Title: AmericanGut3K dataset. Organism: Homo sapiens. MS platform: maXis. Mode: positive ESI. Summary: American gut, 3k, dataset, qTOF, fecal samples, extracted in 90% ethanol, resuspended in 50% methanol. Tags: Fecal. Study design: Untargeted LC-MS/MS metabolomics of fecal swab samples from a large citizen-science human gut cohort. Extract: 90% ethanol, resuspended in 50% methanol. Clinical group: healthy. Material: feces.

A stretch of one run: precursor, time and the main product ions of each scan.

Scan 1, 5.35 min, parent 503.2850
"m/e","abundance"
"125.0919","7"
"149.0959","7"
"189.0376","8"
"205.0665","6"
"247.1729","13"
"367.2137","9"
"438.0804","8"
"454.1683","8"
"501.3061","8"
"503.2850","100"

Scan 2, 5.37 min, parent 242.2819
"m/e","abundance"
"86.0990","5"
"146.1098","5"
"155.0815","6"
"181.1514","4"
"200.1724","4"
"242.2843","100"

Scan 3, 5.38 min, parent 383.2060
"m/e","abundance"
"86.0968","7"
"117.0665","8"
"169.1071","4"
"208.1402","5"
"261.2089","7"
"263.1995","6"
"335.2178","4"
"381.1925","11"
"381.3238","6"
"383.2054","100"

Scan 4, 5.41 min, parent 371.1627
"m/e","abundance"
"204.9605","9"
"211.1513","8"
"217.1964","9"
"239.1601","9"
"328.3527","9"
"346.2133","18"
"349.0081","10"
"354.2172","9"
"369.3643","9"
"371.1624","100"

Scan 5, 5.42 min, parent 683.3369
"m/e","abundance"
"147.1144","14"
"306.9969","11"
"335.1656","12"
"357.1449","100"
"358.1537","13"
"371.1614","86"
"372.1696","16"
"416.9661","12"
"679.4382","12"
"680.4625","11"

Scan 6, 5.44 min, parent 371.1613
"m/e","abundance"
"89.0599","9"
"133.0795","9"
"147.1325","11"
"185.0647","8"
"219.8685","9"
"251.0896","9"
"305.2242","10"
"341.1888","9"
"348.9983","11"
"371.1644","100"

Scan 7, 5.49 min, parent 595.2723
"m/e","abundance"
"117.0679","13"
"133.1013","16"
"147.1124","11"
"276.2098","11"
"308.1123","10"
"383.1616","10"
"475.2316","17"
"476.2215","14"
"535.2488","16"
"595.2764","100"

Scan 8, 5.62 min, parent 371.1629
"m/e","abundance"
"81.0335","9"
"147.1187","7"
"163.1497","8"
"186.0305","8"
"227.1362","13"
"268.2628","9"
"328.0037","14"
"331.2571","7"
"353.2648","7"
"371.1645","100"

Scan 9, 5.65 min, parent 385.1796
"m/e","abundance"
"185.0119","9"
"193.0973","5"
"197.0305","5"
"341.1753","8"
"342.2183","7"
"366.9911","7"
"369.3123","5"
"383.2437","6"
"383.2848","8"
"385.1774","100"

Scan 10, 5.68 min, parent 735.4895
"m/e","abundance"
"124.0801","10"
"133.0807","14"
"175.1443","11"
"371.1596","13"
"383.1847","10"
"385.1718","13"
"403.1939","11"
"677.9564","10"
"733.3594","22"
"735.4869","100"

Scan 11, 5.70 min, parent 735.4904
"m/e","abundance"
"89.0601","10"
"133.0845","22"
"139.1113","14"
"372.1716","9"
"503.2867","13"
"648.3713","9"
"673.3371","15"
"732.5435","11"
"733.3528","28"
"735.4832","100"

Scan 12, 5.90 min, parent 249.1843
"m/e","abundance"
"124.0847","5"
"125.0899","6"
"138.0617","5"
"166.0712","6"
"175.0768","5"
"193.1133","6"
"193.1296","8"
"214.1373","10"
"218.9413","5"
"249.1863","100"

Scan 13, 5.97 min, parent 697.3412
"m/e","abundance"
"101.0577","21"
"457.2594","27"
"458.2822","17"
"517.2729","14"
"575.3246","36"
"635.3356","15"
"636.3511","15"
"637.3163","33"
"695.3539","71"
"697.3453","100"

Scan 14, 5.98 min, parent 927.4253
"m/e","abundance"
"185.1328","15"
"223.1501","11"
"504.2288","11"
"776.1166","11"
"807.3772","11"
"865.4491","12"
"867.3963","26"
"868.3966","14"
"925.4423","85"
"927.4247","100"

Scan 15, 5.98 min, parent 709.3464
"m/e","abundance"
"121.0990","8"
"271.1614","7"
"529.2758","9"
"537.5104","6"
"589.3033","11"
"649.3156","6"
"651.3201","6"
"654.2568","7"
"707.4557","9"
"709.3402","100"

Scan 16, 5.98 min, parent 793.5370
"m/e","abundance"
"231.1664","14"
"247.9214","13"
"272.0930","10"
"341.1882","13"
"495.2590","13"
"512.1995","12"
"594.3776","12"
"694.4839","14"
"751.0450","12"
"793.5287","100"

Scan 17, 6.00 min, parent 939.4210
"m/e","abundance"
"175.1137","10"
"459.2546","12"
"519.2687","10"
"599.1308","12"
"600.1208","17"
"795.4104","11"
"819.3497","17"
"879.4079","21"
"881.4871","12"
"939.4190","100"

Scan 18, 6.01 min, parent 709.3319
"m/e","abundance"
"95.0850","17"
"469.2883","17"
"529.2739","25"
"589.3040","33"
"649.3256","16"
"650.3268","12"
"658.7886","12"
"707.3967","12"
"707.4441","11"
"709.3392","100"

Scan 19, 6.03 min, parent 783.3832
"m/e","abundance"
"136.0454","15"
"171.1147","14"
"400.7567","14"
"588.6569","14"
"721.3815","15"
"724.3525","20"
"779.3769","22"
"780.3959","14"
"781.3916","57"
"783.3838","100"

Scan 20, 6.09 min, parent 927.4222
"m/e","abundance"
"143.0863","10"
"145.1019","12"
"147.1145","10"
"159.1194","9"
"197.1352","8"
"807.3716","9"
"866.4126","8"
"867.3973","19"
"925.4559","25"
"927.4211","100"

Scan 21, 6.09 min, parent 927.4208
"m/e","abundance"
"167.0847","8"
"183.1149","7"
"305.2269","9"
"625.3397","8"
"685.3514","7"
"748.3860","7"
"865.4157","9"
"867.4115","17"
"925.4476","34"
"927.4205","100"

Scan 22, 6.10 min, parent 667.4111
"m/e","abundance"
"89.0575","62"
"121.0646","40"
"133.0857","57"
"144.0728","27"
"177.1116","100"
"199.1259","34"
"221.1395","34"
"247.2047","62"
"377.2481","27"
"667.4134","83"

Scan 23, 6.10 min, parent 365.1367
"m/e","abundance"
"83.0067","4"
"210.8801","6"
"231.0625","7"
"234.1871","8"
"244.1050","6"
"282.0011","5"
"289.2255","4"
"359.1235","6"
"363.2268","6"
"365.1381","100"

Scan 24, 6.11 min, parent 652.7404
"m/e","abundance"
"89.0579","42"
"117.0903","23"
"133.0856","70"
"165.0882","26"
"177.1098","37"
"247.2054","31"
"254.1428","31"
"265.1650","32"
"407.2017","23"
"652.7331","100"

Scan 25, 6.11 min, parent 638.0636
"m/e","abundance"
"89.0580","100"
"131.0801","24"
"133.0847","74"
"177.1094","45"
"199.1264","24"
"276.1534","33"
"311.2023","31"
"632.3883","28"
"636.0669","32"
"638.0560","83"

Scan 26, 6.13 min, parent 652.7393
"m/e","abundance"
"89.0578","55"
"102.0656","17"
"133.0870","53"
"177.1127","39"
"188.1018","29"
"199.1245","21"
"265.1711","18"
"311.2000","29"
"451.2315","20"
"652.7306","100"

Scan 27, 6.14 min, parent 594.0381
"m/e","abundance"
"85.0994","42"
"89.0582","67"
"121.0643","34"
"133.0857","100"
"177.1126","95"
"199.1235","40"
"247.2093","37"
"291.2315","45"
"451.2285","35"
"594.0321","36"

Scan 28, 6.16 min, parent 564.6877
"m/e","abundance"
"85.1009","43"
"87.0416","24"
"89.0578","60"
"124.0798","34"
"133.0857","100"
"166.0900","28"
"177.1111","68"
"188.1041","35"
"210.1182","30"
"311.2003","24"

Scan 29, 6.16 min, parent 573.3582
"m/e","abundance"
"80.0536","19"
"85.1001","22"
"89.0578","91"
"121.0647","27"
"124.0792","20"
"133.0854","100"
"155.1005","20"
"177.1122","42"
"247.2075","28"
"291.2313","24"

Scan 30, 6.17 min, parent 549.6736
"m/e","abundance"
"89.0584","100"
"133.0846","86"
"144.0771","24"
"166.0895","30"
"177.1123","63"
"188.1028","37"
"221.1380","30"
"247.2044","24"
"291.2311","29"
"333.2144","24"

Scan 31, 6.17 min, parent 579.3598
"m/e","abundance"
"85.1012","33"
"89.0581","63"
"133.0852","100"
"166.0888","27"
"177.1098","36"
"188.1037","31"
"407.2044","24"
"573.3433","25"
"573.6822","26"
"579.3530","64"

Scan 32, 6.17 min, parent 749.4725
"m/e","abundance"
"89.0573","29"
"131.0715","13"
"133.0841","50"
"177.1115","22"
"221.1380","15"
"247.2078","13"
"291.2300","14"
"738.4485","13"
"746.9700","100"
"747.4753","90"

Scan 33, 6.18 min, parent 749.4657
"m/e","abundance"
"89.0592","19"
"131.0693","6"
"133.0851","31"
"177.1113","15"
"221.1400","14"
"243.1493","6"
"291.2344","10"
"738.4664","8"
"746.9724","100"
"747.4761","78"

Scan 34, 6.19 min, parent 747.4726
"m/e","abundance"
"87.0413","16"
"89.0583","65"
"133.0852","69"
"177.1120","29"
"221.1376","17"
"247.2066","27"
"291.2346","21"
"744.4985","29"
"744.9938","29"
"747.4761","100"

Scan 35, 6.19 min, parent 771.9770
"m/e","abundance"
"89.0584","37"
"133.0855","43"
"144.0750","16"
"177.1112","21"
"247.2042","22"
"291.2322","13"
"760.4698","15"
"768.9871","80"
"769.4857","100"
"769.9911","59"

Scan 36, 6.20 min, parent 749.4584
"m/e","abundance"
"89.0598","17"
"131.0679","5"
"133.0856","14"
"177.1117","15"
"291.2280","9"
"738.4585","10"
"738.9648","5"
"746.9716","72"
"747.4726","49"
"749.4520","100"

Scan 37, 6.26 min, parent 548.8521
"m/e","abundance"
"89.0588","100"
"121.0661","34"
"133.0839","52"
"177.1150","49"
"231.2087","34"
"291.2279","51"
"311.1995","32"
"540.3528","63"
"540.8503","42"
"548.8560","71"

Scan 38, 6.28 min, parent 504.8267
"m/e","abundance"
"85.0987","39"
"89.0585","100"
"121.0628","49"
"127.1457","24"
"133.0854","71"
"147.0789","25"
"177.1134","22"
"221.1374","23"
"433.2437","32"
"496.3179","32"

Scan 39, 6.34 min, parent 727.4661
"m/e","abundance"
"605.3322","4"
"641.3550","2"
"642.3521","3"
"665.3560","2"
"666.3604","2"
"723.5129","2"
"724.4022","2"
"724.5033","2"
"725.3717","14"
"727.4589","100"

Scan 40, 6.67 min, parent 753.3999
"m/e","abundance"
"453.3018","7"
"573.3429","12"
"633.3699","8"
"691.3955","6"
"693.3950","13"
"694.3891","14"
"750.4127","5"
"751.4236","20"
"751.5206","22"
"753.4042","100"

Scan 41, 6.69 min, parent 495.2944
"m/e","abundance"
"81.0675","6"
"119.0835","9"
"259.2375","8"
"315.2254","9"
"373.2753","11"
"375.2503","37"
"435.2722","63"
"436.2809","13"
"493.3087","24"
"495.2957","100"

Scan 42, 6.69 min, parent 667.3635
"m/e","abundance"
"427.2844","7"
"487.3032","11"
"547.3208","28"
"605.3657","9"
"607.3506","28"
"608.3549","16"
"663.4576","10"
"664.4756","15"
"665.3869","36"
"667.3675","100"

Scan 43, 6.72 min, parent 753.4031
"m/e","abundance"
"157.1196","14"
"215.1618","7"
"573.3512","10"
"633.3663","18"
"691.4080","13"
"692.4010","7"
"693.3859","30"
"751.4258","46"
"751.5156","40"
"753.4069","100"

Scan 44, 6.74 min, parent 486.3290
"m/e","abundance"
"80.0552","22"
"89.0580","100"
"102.0661","20"
"155.0971","25"
"239.1457","22"
"265.1563","24"
"291.2586","22"
"305.2481","30"
"372.3228","23"
"466.3828","55"

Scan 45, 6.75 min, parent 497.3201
"m/e","abundance"
"89.0586","11"
"133.0840","23"
"144.0736","6"
"166.0911","7"
"375.2512","38"
"394.8333","6"
"435.2692","29"
"494.8377","8"
"495.2935","100"
"497.3219","85"

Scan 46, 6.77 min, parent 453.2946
"m/e","abundance"
"85.0993","10"
"89.0581","9"
"111.0756","5"
"133.0867","16"
"155.1002","5"
"166.0896","6"
"177.1159","8"
"188.1054","8"
"221.1356","7"
"453.2964","100"

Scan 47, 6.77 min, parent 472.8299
"m/e","abundance"
"89.0579","100"
"133.0849","41"
"144.0775","41"
"232.1257","70"
"284.2296","43"
"307.1102","43"
"362.2258","52"
"363.1723","56"
"373.2132","66"
"419.2322","81"

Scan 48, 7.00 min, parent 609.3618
"m/e","abundance"
"231.1343","8"
"327.1909","7"
"429.2939","15"
"430.2913","8"
"489.3186","15"
"548.3776","12"
"549.3394","16"
"607.3426","12"
"607.3749","9"
"609.3587","100"

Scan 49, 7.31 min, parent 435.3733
"m/e","abundance"
"85.0987","8"
"89.0584","28"
"95.0857","10"
"98.9826","100"
"133.0851","26"
"177.1096","11"
"239.1510","19"
"267.1720","7"
"377.2708","15"
"435.3696","23"

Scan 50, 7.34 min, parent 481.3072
"m/e","abundance"
"89.0586","16"
"133.0851","12"
"180.8359","6"
"210.1203","8"
"239.2393","6"
"283.2613","41"
"360.2352","6"
"474.3399","8"
"479.3369","11"
"481.3073","100"

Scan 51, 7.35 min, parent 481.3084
"m/e","abundance"
"89.0581","7"
"121.1005","10"
"178.1252","8"
"222.1499","9"
"283.2597","63"
"284.2638","16"
"406.0667","9"
"455.3066","12"
"478.3790","8"
"481.3087","100"

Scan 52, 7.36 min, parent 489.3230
"m/e","abundance"
"89.0578","13"
"188.1021","6"
"358.7538","6"
"428.2892","7"
"469.8528","7"
"481.4165","7"
"486.3598","6"
"486.8526","6"
"487.3626","13"
"489.3227","100"

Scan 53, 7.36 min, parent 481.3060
"m/e","abundance"
"89.0604","15"
"166.0912","18"
"177.1125","13"
"189.0574","12"
"283.2673","12"
"284.2630","24"
"373.7053","12"
"479.3223","18"
"479.3537","12"
"481.3095","100"

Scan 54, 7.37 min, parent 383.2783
"m/e","abundance"
"149.1305","5"
"231.1728","8"
"264.2369","5"
"280.2807","6"
"365.2543","7"
"381.2679","5"
"383.2755","100"

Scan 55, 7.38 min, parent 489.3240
"m/e","abundance"
"89.0577","16"
"152.8332","8"
"373.7101","12"
"374.7339","11"
"478.3198","13"
"478.8318","23"
"481.2579","10"
"486.8355","10"
"487.3528","13"
"489.3230","100"

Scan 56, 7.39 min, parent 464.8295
"m/e","abundance"
"89.0612","51"
"177.1150","89"
"225.0388","43"
"276.1547","40"
"291.1921","49"
"293.2160","52"
"299.0687","100"
"315.2307","57"
"351.2009","64"
"463.2971","72"

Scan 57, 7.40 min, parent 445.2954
"m/e","abundance"
"85.0979","11"
"87.0406","7"
"133.0843","23"
"146.0898","13"
"177.1081","15"
"199.1250","7"
"225.0516","7"
"340.7125","7"
"443.3417","10"
"445.2958","100"

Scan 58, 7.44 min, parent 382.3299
"m/e","abundance"
"88.0476","44"
"118.0789","29"
"151.1059","23"
"195.1168","21"
"242.8386","37"
"324.1595","29"
"335.2703","29"
"336.3305","22"
"337.2144","32"
"382.3257","100"

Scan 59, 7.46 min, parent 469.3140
"m/e","abundance"
"171.1379","4"
"199.1203","3"
"260.2535","4"
"291.1948","4"
"331.2382","3"
"466.3056","3"
"466.5305","27"
"467.4116","3"
"467.5354","12"
"469.3119","100"

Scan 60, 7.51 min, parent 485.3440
"m/e","abundance"
"87.0409","8"
"95.0424","5"
"118.0774","5"
"164.0186","7"
"202.1617","6"
"268.7065","10"
"363.2631","5"
"407.3069","6"
"469.3179","5"
"485.3422","100"

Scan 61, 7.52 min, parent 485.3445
"m/e","abundance"
"99.0833","3"
"175.1329","3"
"219.1386","3"
"237.1443","3"
"265.1852","5"
"336.3250","4"
"482.5604","4"
"482.9897","4"
"483.3882","3"
"485.3451","100"

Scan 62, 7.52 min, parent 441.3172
"m/e","abundance"
"83.0821","8"
"86.0613","8"
"152.9969","9"
"261.2616","9"
"284.2646","8"
"385.1281","9"
"421.3665","13"
"438.5086","34"
"439.5055","17"
"441.3219","100"

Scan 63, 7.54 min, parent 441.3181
"m/e","abundance"
"193.1627","4"
"281.1700","4"
"341.1903","5"
"364.2880","4"
"379.1741","6"
"383.3259","3"
"438.1298","5"
"438.4998","8"
"439.5063","9"
"441.3200","100"

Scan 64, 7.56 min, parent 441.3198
"m/e","abundance"
"93.0689","5"
"121.1026","8"
"123.1181","5"
"307.1303","7"
"337.3475","6"
"378.2923","6"
"395.2689","5"
"438.5012","14"
"439.5055","13"
"441.3179","100"

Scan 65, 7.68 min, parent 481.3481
"m/e","abundance"
"98.9869","6"
"168.1322","10"
"246.9494","5"
"283.1636","5"
"285.9695","6"
"445.5285","6"
"474.7385","8"
"478.4026","7"
"479.1260","7"
"481.3524","100"

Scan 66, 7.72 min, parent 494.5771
"m/e","abundance"
"98.9841","100"
"119.0670","33"
"231.8952","41"
"255.2336","32"
"257.0924","34"
"283.2318","38"
"314.7255","36"
"423.2450","40"
"428.8746","33"
"482.4764","40"

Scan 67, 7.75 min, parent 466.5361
"m/e","abundance"
"97.1023","8"
"133.0862","6"
"224.1750","8"
"225.0558","6"
"226.0676","6"
"357.0650","8"
"405.2915","7"
"451.3561","6"
"463.4538","6"
"466.5373","100"

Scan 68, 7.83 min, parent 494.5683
"m/e","abundance"
"98.9858","24"
"189.9252","6"
"241.2077","6"
"297.2764","7"
"298.2783","9"
"299.2254","6"
"311.1673","8"
"316.1067","7"
"435.3591","13"
"494.5661","100"

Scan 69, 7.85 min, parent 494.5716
"m/e","abundance"
"87.0446","7"
"98.9837","8"
"159.1005","8"
"205.1444","7"
"297.2763","30"
"298.2780","21"
"311.2924","32"
"492.3096","9"
"492.5413","10"
"494.5660","100"

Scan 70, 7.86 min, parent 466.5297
"m/e","abundance"
"98.9869","6"
"183.1786","4"
"197.1192","4"
"242.2851","5"
"385.2046","4"
"404.4547","4"
"405.2843","4"
"406.3027","4"
"449.3810","4"
"466.5349","100"

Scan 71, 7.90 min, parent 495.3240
"m/e","abundance"
"98.9833","17"
"123.1175","14"
"177.1124","24"
"214.1540","12"
"267.1695","14"
"311.2941","45"
"312.2994","12"
"422.8268","11"
"493.2376","10"
"495.3225","100"

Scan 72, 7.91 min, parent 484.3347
"m/e","abundance"
"133.0846","11"
"134.0922","11"
"173.1492","15"
"233.1941","12"
"311.2941","100"
"312.2928","25"
"359.2053","19"
"429.2895","15"
"481.3683","13"
"482.5812","13"

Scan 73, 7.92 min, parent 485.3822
"m/e","abundance"
"97.0997","6"
"136.0766","5"
"173.1508","10"
"177.1133","9"
"311.2236","5"
"311.2932","30"
"409.2172","5"
"483.3540","5"
"483.5362","5"
"485.3844","100"

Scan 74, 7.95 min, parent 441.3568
"m/e","abundance"
"94.0329","32"
"97.1023","5"
"133.0896","6"
"203.1288","6"
"309.3168","5"
"383.3165","7"
"423.1990","9"
"438.5081","26"
"439.5116","18"
"441.3520","100"

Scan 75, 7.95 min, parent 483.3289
"m/e","abundance"
"81.0299","7"
"89.0590","7"
"255.2361","12"
"283.2595","11"
"442.3282","7"
"463.3708","7"
"480.5446","12"
"481.5523","8"
"481.6748","10"
"483.3323","100"

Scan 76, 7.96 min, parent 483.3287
"m/e","abundance"
"85.0972","11"
"95.0817","14"
"98.9843","9"
"207.7963","14"
"228.2336","9"
"318.1973","9"
"480.4678","8"
"480.5497","19"
"481.5577","13"
"483.3221","100"

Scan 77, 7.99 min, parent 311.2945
"m/e","abundance"
"97.1005","4"
"111.1181","5"
"114.0892","5"
"179.0922","3"
"283.1739","4"
"294.2019","6"
"295.2378","5"
"309.3304","4"
"311.2965","100"

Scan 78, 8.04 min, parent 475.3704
"m/e","abundance"
"89.0622","12"
"98.9839","12"
"116.9940","10"
"130.8294","12"
"177.1634","10"
"267.1773","19"
"311.2973","100"
"312.2997","23"
"435.3566","13"
"473.3133","11"

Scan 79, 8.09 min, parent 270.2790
"m/e","abundance"
"83.0857","3"
"84.0812","3"
"85.1012","2"
"99.1121","4"
"123.1101","4"
"201.8895","3"
"235.1698","2"
"270.2806","100"

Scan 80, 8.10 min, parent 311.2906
"m/e","abundance"
"83.0840","33"
"95.0833","37"
"155.1025","36"
"175.1322","33"
"240.2753","26"
"241.1286","22"
"270.2755","55"
"271.2721","22"
"308.8882","35"
"309.3124","100"

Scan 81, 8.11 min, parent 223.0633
"m/e","abundance"
"137.9675","31"
"155.9738","14"
"190.9935","23"
"194.9985","11"
"200.9696","22"
"201.1817","20"
"207.0304","20"
"209.0106","48"
"209.0326","18"
"223.0614","100"

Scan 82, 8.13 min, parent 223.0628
"m/e","abundance"
"137.0123","25"
"137.9680","26"
"153.9774","19"
"155.9698","18"
"182.9632","32"
"191.0021","33"
"200.9664","32"
"207.0296","62"
"209.0149","49"
"223.0621","100"

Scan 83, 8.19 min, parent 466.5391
"m/e","abundance"
"134.0897","4"
"177.1209","5"
"183.2113","4"
"225.0420","5"
"283.1769","9"
"296.3029","5"
"297.9790","5"
"323.2737","5"
"406.3292","5"
"466.5344","100"

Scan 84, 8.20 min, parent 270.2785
"m/e","abundance"
"99.0388","5"
"99.1152","4"
"111.1194","7"
"156.1172","4"
"213.1292","3"
"227.2534","4"
"252.2747","5"
"253.1770","5"
"270.2752","100"

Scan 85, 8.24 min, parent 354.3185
"m/e","abundance"
"149.1021","18"
"175.1453","10"
"247.2091","13"
"295.2887","23"
"313.2921","36"
"331.3032","100"
"332.3064","22"
"333.2962","12"
"333.3771","11"
"354.3159","74"

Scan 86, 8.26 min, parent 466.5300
"m/e","abundance"
"89.0578","6"
"163.9134","6"
"208.0347","5"
"224.0656","11"
"283.0486","6"
"324.8274","6"
"405.2882","5"
"407.3462","5"
"457.3578","5"
"466.5347","100"

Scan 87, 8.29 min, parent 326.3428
"m/e","abundance"
"98.9826","8"
"145.0543","7"
"155.1408","6"
"174.1570","6"
"225.0672","6"
"234.1172","6"
"284.2931","9"
"286.3066","7"
"324.3209","11"
"326.3446","100"

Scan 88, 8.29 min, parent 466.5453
"m/e","abundance"
"98.9835","100"
"167.0515","49"
"270.3242","64"
"296.2513","62"
"298.0772","73"
"302.0522","51"
"329.1092","58"
"396.1076","58"
"414.1932","58"
"422.3652","69"

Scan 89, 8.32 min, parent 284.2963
"m/e","abundance"
"121.0989","7"
"133.0832","16"
"135.1179","11"
"139.0722","9"
"177.1163","7"
"221.1515","7"
"231.9025","8"
"234.9019","8"
"282.2875","6"
"284.2972","100"

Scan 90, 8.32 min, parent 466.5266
"m/e","abundance"
"89.0576","3"
"95.0863","5"
"205.1964","3"
"209.9122","3"
"245.2140","4"
"266.0247","3"
"283.1788","3"
"299.0831","4"
"464.4305","4"
"466.5331","100"

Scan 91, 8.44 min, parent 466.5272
"m/e","abundance"
"82.0722","26"
"85.1014","24"
"98.9829","100"
"137.1261","34"
"159.1219","26"
"223.0608","46"
"227.0378","27"
"229.0416","24"
"299.0556","45"
"385.7443","36"

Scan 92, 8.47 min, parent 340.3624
"m/e","abundance"
"111.1200","15"
"121.1029","15"
"149.1325","16"
"163.1589","12"
"184.1757","10"
"240.2250","17"
"284.2899","16"
"321.3106","18"
"338.3399","100"
"338.3816","14"

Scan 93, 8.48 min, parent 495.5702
"m/e","abundance"
"98.9842","51"
"107.0682","6"
"137.0592","9"
"239.1131","7"
"294.9833","7"
"393.3687","6"
"484.6652","7"
"492.5393","15"
"493.2369","16"
"495.5679","100"

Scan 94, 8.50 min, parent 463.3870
"m/e","abundance"
"98.9839","100"
"137.0584","11"
"151.0200","15"
"153.0503","11"
"223.0635","42"
"265.0161","12"
"281.0909","11"
"284.1727","11"
"312.2910","15"
"359.0396","13"

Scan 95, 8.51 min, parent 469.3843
"m/e","abundance"
"101.0567","3"
"137.0975","4"
"137.1328","4"
"361.1820","4"
"465.3527","4"
"466.5361","100"
"467.3159","5"
"467.3551","7"
"467.5354","36"
"469.3891","43"

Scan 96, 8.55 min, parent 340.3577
"m/e","abundance"
"109.1003","9"
"114.0910","4"
"142.1208","6"
"144.1372","5"
"149.1292","5"
"153.1651","5"
"303.3005","5"
"304.3066","9"
"338.3442","50"
"340.3596","100"

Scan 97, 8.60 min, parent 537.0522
"m/e","abundance"
"87.0453","28"
"117.0911","100"
"175.1318","36"
"215.1583","16"
"233.1729","27"
"282.2757","100"
"283.2834","18"
"299.3051","22"
"371.1022","18"
"447.2961","17"

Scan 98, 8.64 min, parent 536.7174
"m/e","abundance"
"81.0303","19"
"99.0794","20"
"101.0949","17"
"117.0903","100"
"118.0925","19"
"175.1302","40"
"186.1231","21"
"282.2770","73"
"339.3278","19"
"371.1021","22"

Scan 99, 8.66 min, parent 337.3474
"m/e","abundance"
"83.0833","68"
"90.0585","30"
"135.1170","47"
"154.1187","31"
"185.0645","36"
"212.2032","41"
"238.1667","27"
"321.3122","63"
"322.1696","36"
"337.3494","100"

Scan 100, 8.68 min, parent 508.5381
"m/e","abundance"
"98.9815","10"
"99.0777","8"
"102.0657","10"
"177.1089","9"
"187.1466","8"
"256.2683","8"
"284.2970","10"
"391.3538","10"
"486.1769","9"
"508.5450","100"
